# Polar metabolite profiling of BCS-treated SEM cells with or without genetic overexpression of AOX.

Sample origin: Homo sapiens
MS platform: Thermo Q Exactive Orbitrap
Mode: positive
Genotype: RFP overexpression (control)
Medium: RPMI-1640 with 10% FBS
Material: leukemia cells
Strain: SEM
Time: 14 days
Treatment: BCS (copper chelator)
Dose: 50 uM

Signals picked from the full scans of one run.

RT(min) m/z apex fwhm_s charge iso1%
5.82 229.198 1.3e5 62 - -
5.82 147.091 5.6e4 31 - -
5.82 190.082 5.3e4 19 - -
5.82 213.148 4.5e4 81 - -
5.82 164.055 4.4e4 19 - -
5.85 90.547 7.9e4 19 - -
5.85 261.242 7.1e4 87 - -
5.85 166.071 6.6e4 31 - -
5.85 203.062 5.6e4 33 - -
5.85 112.075 5.6e4 34 - -
5.85 402.964 5.2e4 13 - -
5.85 157.086 4.4e4 13 - -
5.85 283.189 4.1e4 10 - -
5.85 142.050 4.0e4 9 - -
5.85 813.677 3.8e4 9 - -
5.87 339.025 2.5e5 19 1 18
5.87 404.980 1.9e5 22 - -
5.87 112.050 1.8e5 13 - -
5.87 173.055 1.8e5 28 - -
5.87 106.086 1.2e5 19 - -
5.87 680.472 1.2e5 56 - -
5.87 532.438 1.1e5 56 - -
5.87 786.592 9.4e4 30 - -
5.87 284.098 8.4e4 25 - -
5.87 361.122 8.1e4 16 - -
5.87 193.133 7.5e4 50 - -
5.87 313.174 7.2e4 58 - -
5.87 297.241 6.3e4 46 - -
5.87 164.143 5.4e4 22 - -
5.87 107.070 4.8e4 12 - -
5.87 703.567 4.4e4 21 - -
5.87 87.104 4.4e4 10 - -
5.87 99.055 3.9e4 10 - -
5.90 239.138 5.7e5 65 1 15
5.90 130.061 1.5e5 27 - -
5.90 270.102 6.8e4 25 - -
5.90 207.061 6.5e4 16 - -
5.90 789.611 6.4e4 31 - -
5.90 175.148 5.3e4 49 - -
5.90 227.102 4.8e4 22 - -
5.92 130.086 2.9e5 16 - -
5.92 250.987 2.6e5 61 - -
5.92 245.065 1.7e5 21 - -
5.92 760.575 1.5e5 34 - -
5.92 118.080 1.0e5 13 - -
5.92 139.075 9.4e4 30 - -
5.92 211.169 8.9e4 73 - -
5.92 188.128 7.2e4 160 - -
5.92 141.091 6.1e4 160 - -
5.92 187.096 5.2e4 36 - -
5.92 85.028 4.7e4 16 - -
5.92 800.945 4.7e4 13 - -
5.92 164.066 4.3e4 12 - -
5.95 226.180 5.7e5 73 1 16
5.95 263.075 4.5e5 22 1 16
5.95 146.980 2.9e5 94 - -
5.95 630.044 2.7e5 30 1 26
5.95 162.076 2.7e5 22 - -
5.95 214.090 2.3e5 55 - -
5.95 118.081 1.8e5 13 - -
5.95 172.133 1.6e5 78 - -
5.95 372.990 1.1e5 28 - -
5.95 388.985 1.1e5 27 - -
5.95 459.068 9.1e4 33 - -
5.95 189.050 8.2e4 15 - -
5.95 219.056 8.1e4 46 - -
5.95 537.165 6.7e4 85 - -
5.95 400.241 6.5e4 56 - -
5.95 168.089 6.5e4 18 - -
5.95 132.061 5.9e4 18 - -
5.95 293.174 5.9e4 73 - -
5.95 123.100 5.7e4 26 - -
5.95 247.087 5.5e4 38 - -
5.95 496.937 5.5e4 16 - -
5.95 139.988 5.4e4 19 - -
5.95 270.115 5.1e4 27 - -
5.95 157.049 5.1e4 12 - -
5.95 211.132 5.0e4 59 - -
5.95 344.205 4.9e4 40 - -
5.95 197.153 4.6e4 32 - -
5.95 154.050 4.5e4 25 - -
5.97 176.139 5.4e5 18 - -
5.97 136.062 4.6e5 72 - -
5.97 231.097 3.9e5 31 - -
5.97 247.166 3.3e5 141 - -
5.97 836.905 2.7e5 30 1 33
5.97 241.059 2.3e5 67 - -
5.97 788.608 1.5e5 22 - -
5.97 100.075 9.7e4 59 - -
5.97 193.158 8.8e4 32 - -
5.97 203.055 8.8e4 35 - -
5.97 212.164 8.8e4 58 - -
5.97 383.215 8.4e4 24 - -
5.97 245.193 7.9e4 28 - -
5.97 188.055 7.2e4 25 - -
5.97 173.128 6.9e4 44 - -
5.97 179.127 6.4e4 15 - -
5.97 297.133 6.3e4 46 - -
5.97 338.155 5.7e4 19 - -
5.97 195.076 5.3e4 44 - -
5.97 199.096 5.0e4 9 - -
6.00 127.072 5.1e5 16 - -
6.00 133.099 1.2e5 21 - -
6.00 185.128 1.2e5 94 - -
6.00 209.153 9.3e4 88 - -
6.00 200.128 7.9e4 71 - -
6.00 354.335 6.3e4 32 - -
6.00 171.101 6.1e4 71 - -
6.00 300.063 5.8e4 35 - -
6.00 336.325 5.6e4 52 - -
6.00 394.168 5.5e4 13 - -
6.00 227.138 5.5e4 44 - -
6.00 287.221 4.8e4 96 - -
6.00 112.039 4.7e4 40 - -
6.00 168.068 4.5e4 15 - -
6.00 291.252 3.9e4 19 - -
6.02 132.107 2.2e5 21 - -
6.02 206.065 1.5e5 34 - -
6.02 391.001 9.9e4 60 - -
6.02 230.174 6.7e4 22 - -
6.02 346.148 6.4e4 27 - -
6.02 685.196 6.4e4 44 1 67
6.02 137.096 5.6e4 22 - -
6.02 184.112 5.5e4 34 - -
6.02 169.122 5.2e4 101 - -
6.02 87.044 4.6e4 12 - -
6.02 294.115 4.5e4 35 - -
6.02 150.112 4.3e4 15 - -
6.05 133.072 5.4e5 6 - -
6.05 244.190 3.7e5 75 - -
6.05 119.083 1.4e5 9 - -
6.05 118.120 8.1e4 12 - -
6.05 261.155 7.4e4 15 - -
6.05 228.122 6.6e4 73 - -
6.05 152.070 5.9e4 87 - -
6.05 517.420 5.4e4 12 - -
6.05 235.080 5.2e4 19 - -
6.05 213.112 4.7e4 10 - -
6.05 166.097 4.5e4 15 - -
6.07 118.082 3.4e5 10 - -
6.07 516.036 1.7e5 19 - -
6.07 91.107 1.5e5 16 - -
6.07 138.122 1.3e5 18 - -
6.07 852.878 8.8e4 24 - -
6.07 181.122 7.3e4 68 - -
6.07 304.149 7.3e4 22 - -
6.07 201.087 7.2e4 40 - -
6.07 377.248 7.1e4 15 - -
6.07 252.188 6.1e4 42 - -
6.07 156.138 6.0e4 46 - -
6.07 230.138 5.9e4 49 - -
6.07 180.145 5.0e4 10 - -
6.07 311.184 4.8e4 13 - -
6.07 189.993 4.7e4 19 - -
6.07 251.200 4.6e4 33 - -
6.09 224.076 1.2e5 31 - -
6.09 310.110 7.6e4 59 - -
6.09 113.071 6.6e4 33 - -
6.09 123.040 6.1e4 43 - -
6.09 794.540 5.7e4 12 - -
6.09 294.081 5.6e4 19 - -
6.09 515.411 5.2e4 40 - -
6.09 448.348 4.6e4 7 - -
6.12 194.084 1.7e5 33 - -
6.12 157.170 1.5e5 43 - -
6.12 320.076 1.3e5 25 - -
6.12 74.086 9.0e4 16 - -
6.12 330.007 8.5e4 57 - -
6.12 312.113 6.3e4 62 - -
6.12 272.185 6.2e4 70 - -
6.12 208.169 6.0e4 60 - -
6.12 368.262 5.5e4 32 - -
6.12 126.055 5.4e4 9 - -
6.12 172.169 5.3e4 53 - -
6.12 81.044 5.2e4 22 - -
6.12 294.226 5.2e4 55 - -
6.12 176.091 5.0e4 22 - -
6.12 323.143 5.0e4 10 - -
6.12 365.204 4.6e4 21 - -
6.14 296.130 2.6e5 150 - -
6.14 134.117 2.3e5 27 - -
6.14 155.054 1.7e5 13 - -
6.14 187.180 1.6e5 67 - -
6.14 370.231 1.4e5 21 - -
6.14 131.081 1.3e5 38 - -
6.14 185.164 1.1e5 28 - -
6.14 210.060 7.2e4 39 - -
6.14 198.185 6.8e4 44 - -
6.14 328.108 6.5e4 31 - -
6.14 177.112 6.1e4 51 - -
6.14 121.086 5.9e4 71 - -
6.14 681.475 5.7e4 31 - -
6.14 400.252 5.2e4 33 - -
6.14 197.117 4.5e4 10 - -
6.14 248.169 4.5e4 21 - -
6.14 281.139 4.5e4 34 - -
6.14 147.080 3.8e4 9 - -
6.17 90.066 1.3e5 13 - -
6.17 440.941 1.0e5 75 - -
6.17 216.086 7.4e4 33 - -
6.17 300.200 7.0e4 150 - -
6.17 154.086 6.1e4 79 - -
6.17 182.190 4.6e4 33 - -
6.19 90.055 2.4e5 28 - -
6.19 221.091 1.9e5 54 - -
6.19 72.044 1.8e5 40 - -
6.19 304.247 5.7e4 200 - -
6.19 338.087 5.6e4 22 - -
6.19 103.955 5.3e4 46 - -
6.19 123.117 4.7e4 34 - -
6.19 247.226 4.5e4 63 - -
6.19 258.169 4.4e4 21 - -
6.22 203.081 1.0e5 43 - -
6.22 760.211 5.4e4 247 - -
6.22 215.066 5.2e4 12 - -
6.22 75.055 4.3e4 31 - -
6.22 212.149 4.2e4 66 - -
6.24 248.148 8.7e4 18 - -
6.24 239.086 8.3e4 16 - -
6.24 164.091 5.6e4 24 - -
6.24 101.115 5.4e4 56 - -
6.24 198.112 5.3e4 22 - -
6.24 145.072 5.0e4 9 - -
6.24 179.127 4.9e4 39 - -
6.24 344.226 4.8e4 74 - -
6.24 209.076 4.3e4 9 - -
6.24 168.138 4.3e4 10 - -
6.27 233.076 3.4e5 27 - -
6.27 221.112 1.2e5 16 - -
6.27 186.095 9.9e4 28 - -
6.27 838.902 7.1e4 27 - -
6.27 445.381 4.9e4 54 - -
6.27 162.112 4.4e4 12 - -
6.27 438.057 4.4e4 10 - -
6.27 174.123 4.3e4 6 - -
6.27 410.372 3.9e4 7 - -
6.29 342.058 7.7e4 34 - -
6.29 213.087 5.2e4 43 - -
6.29 438.376 4.7e4 37 - -
6.29 166.107 4.7e4 9 - -
6.29 89.071 4.5e4 13 - -
6.32 138.076 3.3e5 30 - -
6.32 84.044 2.7e5 34 - -
6.32 159.091 1.8e5 16 - -
6.32 172.116 1.6e5 79 - -
6.32 156.065 1.5e5 9 - -
6.32 360.116 6.5e4 36 - -
6.32 96.044 6.1e4 113 - -
6.32 101.071 5.4e4 46 - -
6.32 134.081 4.8e4 7 - -
6.32 112.087 4.4e4 60 - -
6.32 114.066 4.2e4 13 - -
6.34 143.081 2.7e5 30 - -
6.34 157.071 2.0e5 21 - -
6.34 144.080 1.6e5 19 - -
6.34 132.080 1.1e5 19 - -
6.34 227.078 8.4e4 15 - -
6.34 130.065 6.9e4 22 - -
6.34 403.303 6.7e4 208 - -
6.34 722.503 5.8e4 88 - -
6.34 111.059 5.1e4 18 - -
6.34 143.072 4.6e4 10 - -
6.34 216.195 4.1e4 24 - -
6.34 286.248 4.0e4 48 - -
6.37 146.060 2.6e5 19 - -
6.37 118.065 1.7e5 16 - -
6.37 804.936 1.5e5 43 1 41
6.37 460.202 1.2e5 61 - -
6.37 160.017 7.6e4 21 - -
6.37 157.078 7.1e4 21 - -
6.37 170.060 6.7e4 18 - -
6.37 140.053 5.4e4 10 - -
6.37 384.293 5.0e4 69 - -
6.37 207.017 4.4e4 13 - -
6.37 227.127 4.2e4 39 - -
6.39 140.044 3.2e5 21 - -
6.39 107.065 1.2e5 22 - -
6.39 151.057 1.0e5 9 - -
6.39 326.252 4.5e4 71 - -
6.39 199.096 4.4e4 19 - -
6.39 368.262 4.2e4 19 - -
6.42 137.045 3.6e5 19 - -
6.42 155.075 1.7e5 19 - -
6.42 276.195 6.3e4 44 - -
6.42 156.080 5.2e4 19 - -
6.42 108.060 5.2e4 12 - -
6.42 295.056 4.2e4 35 - -
6.42 127.111 4.1e4 18 - -
6.42 197.153 3.9e4 33 - -
6.44 156.066 1.8e5 12 - -
6.44 152.128 4.5e4 82 - -
6.44 71.085 4.2e4 17 - -
6.47 178.086 6.8e4 16 - -
6.47 83.085 6.1e4 65 - -
6.47 245.193 5.3e4 44 - -
6.47 308.278 5.0e4 50 - -
6.47 215.138 3.8e4 44 - -
6.47 806.933 3.8e4 21 - -
6.49 119.081 3.5e5 36 - -
6.49 222.097 1.8e5 27 - -
6.49 138.054 1.5e5 18 - -
6.49 124.024 6.8e4 15 - -
6.49 237.195 6.2e4 64 - -
6.49 87.044 4.5e4 53 - -
6.52 141.066 1.7e5 17 - -
6.52 125.071 1.3e5 189 - -
6.52 172.067 6.7e4 27 - -
6.52 300.063 4.8e4 15 - -
6.52 199.133 4.2e4 53 - -
6.54 184.108 1.0e5 44 - -
6.54 219.174 4.7e4 72 - -
6.54 172.169 4.6e4 36 - -
6.54 373.998 4.2e4 29 - -
6.57 232.081 2.0e5 30 - -
6.57 207.159 5.1e4 50 - -
6.57 788.936 4.4e4 10 - -
6.57 136.075 3.8e4 38 - -
6.59 118.122 2.1e5 18 - -
6.59 159.076 1.4e5 18 - -
6.59 772.962 9.5e4 31 - -
6.59 189.993 5.7e4 38 - -
6.62 178.122 4.5e5 26 - -
6.62 214.071 2.6e5 32 - -
6.62 444.377 1.7e5 115 - -
6.62 189.087 1.1e5 60 - -
6.62 282.119 8.5e4 15 - -
6.62 293.174 4.2e4 47 - -
6.62 227.200 4.1e4 11 - -
6.62 211.132 4.0e4 24 - -
6.67 90.091 3.4e5 15 - -
6.67 375.006 1.5e5 33 - -
6.67 170.117 9.5e4 72 - -
6.69 814.927 3.3e5 6 - -
6.69 249.107 2.0e5 9 - -
6.69 247.092 1.9e5 6 - -
6.69 150.112 7.1e4 23 - -
6.69 191.102 6.5e4 15 - -
6.69 263.041 4.6e4 42 - -
6.69 436.929 4.5e4 11 - -
6.69 228.097 4.5e4 29 - -
6.69 236.149 4.1e4 29 - -
6.69 71.085 4.1e4 26 - -
6.69 126.091 4.1e4 27 - -
6.72 203.175 1.1e5 87 - -
6.72 212.103 7.6e4 15 - -
6.74 204.134 9.8e4 17 - -
6.74 166.107 4.6e4 11 - -
6.79 359.011 2.7e5 39 1 15
6.79 205.104 2.6e5 14 - -
6.79 173.164 1.8e5 14 - -
6.79 408.969 1.6e5 38 - -
6.79 145.072 1.1e5 14 - -
6.79 133.072 1.1e5 14 - -
6.79 284.196 4.1e4 33 - -
6.82 227.086 2.5e5 15 - -
6.82 345.085 1.6e5 41 1 23
6.82 146.044 8.2e4 64 - -
6.84 161.164 5.9e5 27 1 8
6.84 304.050 1.6e5 36 - -
6.84 134.081 1.3e5 21 - -
6.84 159.149 7.9e4 12 - -
6.84 116.107 6.3e4 79 - -
6.87 107.070 5.0e4 44 - -
6.87 462.985 4.1e4 32 - -
6.92 148.097 2.7e5 20 - -
6.92 230.026 6.4e4 33 - -
6.92 209.076 5.3e4 48 - -
6.92 247.042 5.0e4 27 - -
6.95 300.068 1.2e5 17 - -
6.95 214.032 9.1e4 32 - -
6.95 141.138 4.2e4 24 - -
6.95 102.091 3.9e4 32 - -
6.97 130.086 1.9e5 39 - -
6.97 166.097 6.5e4 17 - -
7.00 214.143 4.3e5 12 1 13
7.00 232.042 1.3e5 27 - -
7.00 246.074 5.5e4 42 - -
7.00 217.154 5.0e4 12 - -
7.00 358.195 3.9e4 20 - -
7.02 367.091 1.5e5 24 - -
7.02 461.357 1.2e5 109 - -
7.02 162.008 6.9e4 26 - -
7.02 142.035 6.6e4 26 - -
7.02 166.122 6.3e4 8 - -
7.02 174.997 6.3e4 17 - -
7.02 112.099 6.1e4 9 - -
7.02 309.040 5.9e4 26 - -
7.02 374.985 5.5e4 30 - -
7.02 261.120 5.1e4 27 - -
7.02 120.061 4.4e4 17 - -
7.05 103.039 1.1e5 23 - -
7.05 162.997 9.0e4 14 - -
7.05 224.039 6.5e4 14 - -
7.05 380.993 6.1e4 15 - -
7.05 234.982 5.6e4 18 - -
7.05 255.008 4.0e4 14 - -
7.05 360.116 3.8e4 12 - -
7.07 181.028 4.8e5 30 1 6
7.07 140.002 2.7e5 27 - -
7.07 124.024 1.5e5 39 - -
